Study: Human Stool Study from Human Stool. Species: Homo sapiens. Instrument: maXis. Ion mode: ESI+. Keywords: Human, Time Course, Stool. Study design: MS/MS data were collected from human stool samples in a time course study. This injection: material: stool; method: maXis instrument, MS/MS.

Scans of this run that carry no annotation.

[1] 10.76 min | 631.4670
strong (>30%): 327.2294
medium (5-30%): 289.2401 291.2313 291.9950 321.2364 325.2108 327.1657 328.2306 329.2354 345.1858

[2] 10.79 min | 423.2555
strong (>30%): 158.9944 170.9940 173.0115 174.9922 176.9862 184.9874 189.0066 199.0079 341.1955 359.2026

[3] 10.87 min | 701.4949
strong (>30%): 327.2277 373.2306
medium (5-30%): 195.0015 237.2048 321.2418 328.2282 351.2555 371.1602 374.2364 414.2589

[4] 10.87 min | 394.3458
strong (>30%): 394.3478
medium (5-30%): 134.0978 143.0029 174.9957 181.1561 182.0025 185.0099 261.9680 269.2274 349.2412

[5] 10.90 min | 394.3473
strong (>30%): 134.0961 394.3521
medium (5-30%): 147.1206 150.0304 182.0439 192.0102 227.1109 313.1738 349.2289 355.2426

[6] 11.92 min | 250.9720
strong (>30%): 115.9600
medium (5-30%): 113.9656 116.9612 133.9698 149.9378 177.9090 185.9240 186.9238 229.0589 229.8990

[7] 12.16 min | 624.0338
strong (>30%): 622.0287
medium (5-30%): 477.9911 540.0055 558.0157
weak (<5%): 393.9690 475.9939

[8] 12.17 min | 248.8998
strong (>30%): 115.9616 133.9681 203.9388
medium (5-30%): 113.0809 113.9644 128.9654 131.0914 132.9711 144.0005 167.9187

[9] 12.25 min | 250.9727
strong (>30%): 115.9608 133.9716
medium (5-30%): 113.9650 116.9618 131.9785 137.9659 167.9164 174.8977 177.9108 188.9267

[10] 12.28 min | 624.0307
strong (>30%): 622.0292
medium (5-30%): 477.9898 540.0063 558.0165
weak (<5%): 393.9730 455.9881 475.9899 624.0334

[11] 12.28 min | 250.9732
strong (>30%): 115.9607
medium (5-30%): 111.0881 113.9620 116.0049 116.9628 133.9697 152.9476 170.9600 188.9673 199.9347

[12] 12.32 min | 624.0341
strong (>30%): 622.0291
medium (5-30%): 477.9886 540.0053 558.0134
weak (<5%): 393.9677 475.9923

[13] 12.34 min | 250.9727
strong (>30%): 115.9595 133.9707
medium (5-30%): 97.9933 99.9870 113.9655 167.9153 185.9224 186.9296 203.9341 241.9241

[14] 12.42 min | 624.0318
strong (>30%): 622.0289
medium (5-30%): 477.9889 540.0070 558.0177
weak (<5%): 455.9861 475.9906

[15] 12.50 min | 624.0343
strong (>30%): 622.0296
medium (5-30%): 415.9713 477.9893 540.0077 558.0140
weak (<5%): 393.9707 455.9849

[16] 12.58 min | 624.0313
strong (>30%): 622.0294
medium (5-30%): 477.9894 540.0074 624.0392
weak (<5%): 331.9543 393.9700 455.9859 475.9926 558.0144

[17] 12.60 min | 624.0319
strong (>30%): 622.0294
medium (5-30%): 477.9881 540.0068 558.0184
weak (<5%): 393.9712

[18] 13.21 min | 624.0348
strong (>30%): 622.0298
medium (5-30%): 477.9898 540.0060 558.0134
weak (<5%): 393.9726

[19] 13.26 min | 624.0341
strong (>30%): 622.0289
medium (5-30%): 477.9914 540.0031 558.0158

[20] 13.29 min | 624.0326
strong (>30%): 622.0294
medium (5-30%): 477.9866 540.0045 558.0167

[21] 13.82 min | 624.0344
strong (>30%): 622.0295
medium (5-30%): 455.9860 477.9900 540.0049 558.0156
weak (<5%): 331.9537 475.9943

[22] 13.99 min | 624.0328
strong (>30%): 622.0297
medium (5-30%): 477.9908 540.0048 558.0160
weak (<5%): 624.0286

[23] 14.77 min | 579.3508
strong (>30%): 579.3478
medium (5-30%): 184.8871 226.0514 255.1884 301.1421 308.8127 310.6844 321.2459 327.2276 345.1302

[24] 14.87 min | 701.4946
strong (>30%): 327.2259 373.2314
medium (5-30%): 328.2281 371.1668 371.2493 374.2328
weak (<5%): 161.1310 351.2541 371.2079 372.1617

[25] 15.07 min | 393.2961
strong (>30%): 149.0228
medium (5-30%): 150.0259 167.0354 170.9932 173.0139 184.8912 184.9868 189.0085 269.1000 331.1741

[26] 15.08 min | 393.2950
strong (>30%): 149.0233
medium (5-30%): 116.9714 150.0273 158.9910 170.9934 174.9910 189.0055 198.9991 201.0335 313.1643

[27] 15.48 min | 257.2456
strong (>30%): 115.9646 192.8728 202.8731 215.8872 230.8908
medium (5-30%): 117.9614 210.8826 212.8790 213.8869 225.8821

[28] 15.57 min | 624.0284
strong (>30%): 622.0297
medium (5-30%): 393.9689 455.9894 475.9844 477.9875 540.0050 558.0170
weak (<5%): 289.9471 541.0189

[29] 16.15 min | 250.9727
strong (>30%): 115.9602
medium (5-30%): 105.0677 113.9690 114.9642 131.9760 133.9707 152.9453 162.9174 188.9634 203.9315

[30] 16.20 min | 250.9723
strong (>30%): 115.9601
medium (5-30%): 46.0549 113.9627 114.9619 116.9607 117.9618 131.9752 133.9708 134.9652 140.8762

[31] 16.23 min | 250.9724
strong (>30%): 115.9600
medium (5-30%): 133.9693 151.9779 153.0104 170.9573 186.9537 196.9162 207.8771 210.9424 223.8571

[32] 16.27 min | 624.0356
strong (>30%): 622.0289
medium (5-30%): 477.9876 540.0063
weak (<5%): 558.0170

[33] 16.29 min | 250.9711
strong (>30%): 115.9596 133.9687 185.9292
medium (5-30%): 99.9906 113.9610 115.8519 131.9768 152.9425 188.9129 201.0125

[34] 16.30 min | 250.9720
strong (>30%): 115.9603
medium (5-30%): 97.9928 116.9582 131.9714 133.9709 163.1458 167.9188 167.9527 208.9419 224.9202

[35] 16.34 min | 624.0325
strong (>30%): 622.0297
medium (5-30%): 477.9871 540.0051
weak (<5%): 415.9673 624.0398

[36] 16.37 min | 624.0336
strong (>30%): 622.0294
medium (5-30%): 475.9924 477.9850 540.0049 558.0150
weak (<5%): 393.9697 455.9863

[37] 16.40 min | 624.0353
strong (>30%): 622.0293
medium (5-30%): 540.0054
weak (<5%): 477.9899 558.0171

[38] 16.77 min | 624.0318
strong (>30%): 622.0290
medium (5-30%): 393.9679 477.9875 540.0056 558.0135

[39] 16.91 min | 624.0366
strong (>30%): 622.0287
medium (5-30%): 477.9889 540.0059

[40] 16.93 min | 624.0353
strong (>30%): 622.0300
medium (5-30%): 393.9690 477.9874 540.0052
weak (<5%): 331.9521 475.9935 558.0140

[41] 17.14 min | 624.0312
strong (>30%): 622.0287
medium (5-30%): 540.0054
weak (<5%): 475.9901 477.9879

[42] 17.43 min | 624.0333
strong (>30%): 622.0293
medium (5-30%): 393.9707 477.9887 540.0049 558.0174

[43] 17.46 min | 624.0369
strong (>30%): 622.0290
medium (5-30%): 393.9675 477.9883 540.0051 558.0183 624.0352
weak (<5%): 331.9536 475.9936

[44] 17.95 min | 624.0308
strong (>30%): 622.0295
medium (5-30%): 475.9887 477.9852 540.0067 558.0159
weak (<5%): 413.9799

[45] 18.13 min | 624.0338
strong (>30%): 622.0288
medium (5-30%): 475.9892 477.9909 540.0051 558.0161
weak (<5%): 331.9524

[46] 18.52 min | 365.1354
strong (>30%): 365.1378
medium (5-30%): 136.9963 149.0216 150.9618 159.9700 214.8841 229.0830 247.1461 295.2238 327.2293

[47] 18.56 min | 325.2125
strong (>30%): 325.2127
medium (5-30%): 96.9421 105.0731 175.0837 210.8922 213.0754 215.8904 233.8986 281.0514 323.1941

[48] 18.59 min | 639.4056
strong (>30%): 639.4092
medium (5-30%): 149.0313 257.0685 301.1378 301.9662 302.1441 327.2275 359.2155 361.3000 365.1302

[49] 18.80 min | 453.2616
strong (>30%): 453.2563
medium (5-30%): 127.0943 187.0654 187.9854 192.0158 219.2155 259.2021 371.2420 413.2667 451.2627

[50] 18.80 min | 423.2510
strong (>30%): 158.9957 170.9950 173.0105 174.9919 181.0531 184.9828 185.0091 187.0062 199.0276 341.1995

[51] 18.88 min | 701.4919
strong (>30%): 327.2264 373.2321
medium (5-30%): 327.3779 328.2312 362.8828 372.2206 374.2350 375.1394 375.2392 377.2754

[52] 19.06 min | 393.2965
strong (>30%): 149.0234
medium (5-30%): 131.0017 167.0072 173.0115 174.9899 189.0035 313.1627 323.2611 379.3088 393.2971

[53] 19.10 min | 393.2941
strong (>30%): 149.0234 150.0271 174.9883
medium (5-30%): 155.0386 170.9936 173.0097 184.9894 185.0184 189.0038 199.0025

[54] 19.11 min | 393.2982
strong (>30%): 149.0241 173.0111
medium (5-30%): 131.0014 150.0263 158.9939 174.9905 184.9903 187.0233 189.0061 331.1812

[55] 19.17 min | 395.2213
strong (>30%): 158.9960 167.0376 170.9955 173.0092 174.9908 181.0502 184.9849 189.0053 199.0006 313.1669

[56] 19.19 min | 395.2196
strong (>30%): 158.9951 170.9949 173.0103 174.9905 184.9860 185.0103 189.0049 199.0020 199.0260 313.1660

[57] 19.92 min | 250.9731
strong (>30%): 115.9613 133.9705
medium (5-30%): 74.8847 99.9894 113.9656 117.9960 150.9397 167.9187 170.9682 202.8966

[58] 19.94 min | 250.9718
strong (>30%): 115.9601 133.9711
medium (5-30%): 97.9915 114.9624 116.9618 117.9968 149.9093 167.9228 186.0089 238.0502
